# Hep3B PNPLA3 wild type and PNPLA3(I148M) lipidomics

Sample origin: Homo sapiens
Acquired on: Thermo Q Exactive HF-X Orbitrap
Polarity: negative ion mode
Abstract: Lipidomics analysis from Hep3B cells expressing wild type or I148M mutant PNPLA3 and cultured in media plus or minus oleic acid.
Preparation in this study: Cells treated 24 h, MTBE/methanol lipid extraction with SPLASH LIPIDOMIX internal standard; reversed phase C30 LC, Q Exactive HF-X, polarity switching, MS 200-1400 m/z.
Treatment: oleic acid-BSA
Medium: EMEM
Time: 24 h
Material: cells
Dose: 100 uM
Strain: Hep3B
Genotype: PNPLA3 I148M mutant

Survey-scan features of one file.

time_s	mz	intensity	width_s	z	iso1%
45	210.884	6.0e4	31	-	-
45	212.881	3.9e4	33	-	-
52	452.923	2.3e5	8	1	10
52	242.943	1.5e5	13	1	8
52	231.992	1.1e5	6	-	-
52	217.976	8.7e4	6	-	-
52	306.919	7.7e4	5	-	-
52	238.931	6.4e4	4	-	-
52	578.869	6.0e4	8	-	-
52	249.964	5.9e4	8	-	-
52	264.934	5.8e4	4	-	-
52	442.894	5.3e4	5	-	-
52	302.101	5.2e4	7	-	-
52	332.922	4.7e4	5	-	-
52	510.881	4.7e4	7	-	-
52	646.856	4.6e4	7	-	-
52	374.906	4.5e4	6	-	-
52	714.844	3.9e4	7	-	-
53	520.910	2.0e5	8	-	-
53	588.897	1.8e5	8	-	-
53	656.885	1.2e5	7	1	9
53	724.873	1.1e5	6	1	12
53	226.966	9.3e4	8	1	9
53	202.928	7.8e4	7	-	-
53	792.860	5.9e4	7	-	-
53	298.943	5.1e4	7	-	-
53	294.953	4.4e4	6	-	-
54	248.902	1.3e5	9	1	8
54	249.022	6.6e4	8	-	-
54	303.051	5.9e4	7	-	-
55	243.069	3.9e4	7	-	-
56	263.038	8.6e4	6	1	13
56	238.072	5.9e4	6	-	-
56	239.092	4.0e4	9	-	-
56	262.075	4.0e4	112	-	-
56	335.129	3.6e4	7	-	-
57	429.080	2.3e5	5	1	22
57	227.071	2.1e5	7	1	16
57	222.878	9.6e4	10	-	-
57	333.113	7.0e4	10	1	24
57	219.878	5.8e4	10	-	-
57	351.124	5.6e4	6	-	-
57	305.082	4.9e4	4	-	-
57	224.880	4.3e4	10	-	-
57	218.877	4.0e4	8	-	-
58	305.118	2.9e5	8	1	25
58	447.134	2.2e5	6	1	20
58	411.160	1.7e5	10	1	26
58	211.097	1.1e5	6	-	-
58	517.202	8.0e4	8	1	40
58	220.877	7.0e4	9	-	-
58	216.879	5.6e4	10	-	-
58	922.481	5.4e4	10	1	55
58	623.244	4.4e4	7	1	48
58	219.048	4.4e4	7	-	-
58	543.073	4.1e4	6	1	41
58	525.153	4.1e4	10	1	35
58	221.878	3.9e4	9	-	-
59	242.176	1.8e5	7	1	13
59	419.111	6.2e4	10	1	25
59	514.893	3.9e4	12	-	-
59	582.880	3.8e4	10	-	-
61	266.989	1.3e5	8	1	11
62	295.155	1.1e5	9	1	16
65	433.140	5.0e4	7	1	27
65	258.077	9.4e4	9	1	15
65	212.881	9.1e4	13	-	-
65	423.164	8.3e4	8	1	22
65	224.803	3.9e4	15	-	-
66	401.179	3.7e4	6	-	-
67	210.884	1.3e5	13	-	-
68	221.154	5.7e4	10	1	26
68	376.068	3.6e4	129	1	30
70	297.153	1.5e5	6	1	14
70	239.067	4.3e4	6	-	-
71	293.176	3.3e5	9	1	21
71	239.129	1.2e5	8	1	16
71	236.105	7.5e4	9	-	-
73	356.075	2.3e5	8	1	17
73	236.141	3.7e4	10	-	-
74	387.286	1.5e5	8	1	25
74	308.075	8.9e4	9	1	15
77	599.344	4.5e4	11	-	-
78	278.140	4.3e4	11	-	-
80	293.139	1.1e5	11	1	20
81	353.200	2.1e5	7	1	18
81	502.149	4.4e4	12	1	38
83	388.155	1.1e5	12	1	27
84	280.155	8.2e4	11	-	-
85	441.253	5.7e4	8	-	-
87	326.188	5.6e4	16	1	11
88	293.179	1.5e5	12	1	16
91	233.154	5.2e4	10	1	18
94	221.154	4.9e4	11	-	-
94	619.289	3.9e4	6	1	31
96	555.273	2.3e5	7	1	32
98	353.200	2.7e5	7	1	20
98	415.318	4.2e4	9	1	26
103	397.226	1.6e5	6	1	20
104	512.300	3.8e4	8	1	40
106	391.285	9.7e4	12	1	28
106	441.253	7.7e4	6	1	24
107	293.179	3.4e5	6	1	16
107	485.279	5.2e4	6	1	22
107	612.331	3.6e4	13	1	37
109	524.278	1.8e5	7	1	30
111	250.145	1.0e5	10	1	18
113	588.331	1.1e5	10	1	26
114	538.315	1.9e5	11	1	29
115	564.331	6.0e4	17	1	32
117	552.273	8.0e4	6	1	27
118	476.278	5.1e4	7	1	23
123	528.273	8.9e4	7	1	31
124	483.273	3.8e4	7	-	-
126	264.161	2.1e5	18	1	17
126	526.315	8.6e4	10	1	26
128	378.153	5.7e4	18	1	28
129	337.205	1.4e5	6	1	22
132	597.305	5.1e4	6	1	27
141	381.232	1.1e5	6	1	22
141	219.878	4.3e4	5	-	-
142	231.931	3.5e5	6	-	-
142	348.859	6.1e4	3	-	-
142	232.931	4.1e4	4	-	-
148	473.282	2.0e5	6	1	29
150	425.258	6.1e4	6	1	36
150	212.964	3.8e4	147	-	-
153	210.969	7.2e4	88	-	-
154	608.318	9.7e4	9	-	-
154	222.878	7.1e4	35	-	-
154	256.955	5.7e4	7	-	-
154	220.877	3.9e4	22	-	-
155	469.284	4.7e4	7	-	-
156	255.233	4.6e4	14	-	-
156	401.082	4.1e4	35	-	-
158	515.262	1.1e5	11	1	41
158	321.210	8.8e4	7	-	-
159	301.100	3.8e4	127	-	-
160	447.275	5.8e4	7	-	-
161	232.986	1.8e5	25	-	-
161	642.381	9.6e4	11	-	-
161	297.059	4.4e4	34	-	-
163	299.919	1.7e5	16	-	-
163	512.363	7.8e4	9	-	-
163	709.365	7.4e4	12	-	-
163	573.644	5.9e4	6	-	-
163	771.337	5.8e4	6	-	-
163	703.348	5.6e4	9	-	-
163	302.831	4.2e4	16	-	-
163	281.249	4.2e4	22	-	-
163	430.069	4.0e4	12	-	-
164	506.325	2.6e5	12	-	-
164	264.934	3.8e4	24	-	-
164	641.377	2.4e5	10	-	-
164	214.434	1.2e5	10	-	-
164	288.293	6.9e4	11	-	-
164	777.353	4.2e4	10	-	-
164	554.327	4.1e4	9	-	-
165	271.016	2.2e5	22	-	-
165	441.247	4.8e4	14	-	-
165	634.333	4.7e4	21	-	-
166	507.328	7.9e4	12	-	-
166	348.954	6.2e4	22	-	-
167	553.325	1.2e5	7	-	-
167	546.281	7.3e4	7	-	-
167	340.203	4.0e4	25	-	-
167	280.983	3.8e4	6	-	-
168	314.112	8.6e4	254	-	-
169	384.935	8.4e4	23	-	-
170	423.275	4.6e4	12	-	-
171	491.262	1.2e5	14	-	-
176	301.217	6.8e4	11	-	-
182	524.336	1.1e5	12	1	29
186	436.283	1.4e5	8	1	27
187	599.320	1.8e5	7	1	29
189	526.352	6.1e4	13	1	35
192	554.346	2.6e5	11	1	31
194	271.228	9.4e4	7	1	21
195	466.294	1.2e5	8	1	29
196	462.299	5.7e4	9	1	22
208	327.233	2.0e5	10	1	24
226	253.217	6.8e4	12	1	23
226	353.143	5.3e4	13	1	21
227	303.233	2.3e5	8	1	23
227	694.430	7.0e4	27	-	-
228	443.262	4.2e4	12	-	-
231	348.954	5.1e4	24	-	-
236	275.076	7.0e4	56	-	-
236	721.449	5.8e4	15	-	-
236	250.964	3.8e4	17	-	-
237	271.016	1.9e5	35	-	-
237	214.433	7.1e4	5	-	-
238	720.446	1.1e5	20	-	-
239	636.349	1.8e5	11	1	30
239	299.919	7.3e4	26	-	-
239	344.979	4.3e4	21	-	-
240	632.393	8.6e4	18	1	35
240	214.435	8.1e4	10	-	-
240	368.961	6.2e4	22	-	-
240	329.248	5.8e4	5	-	-
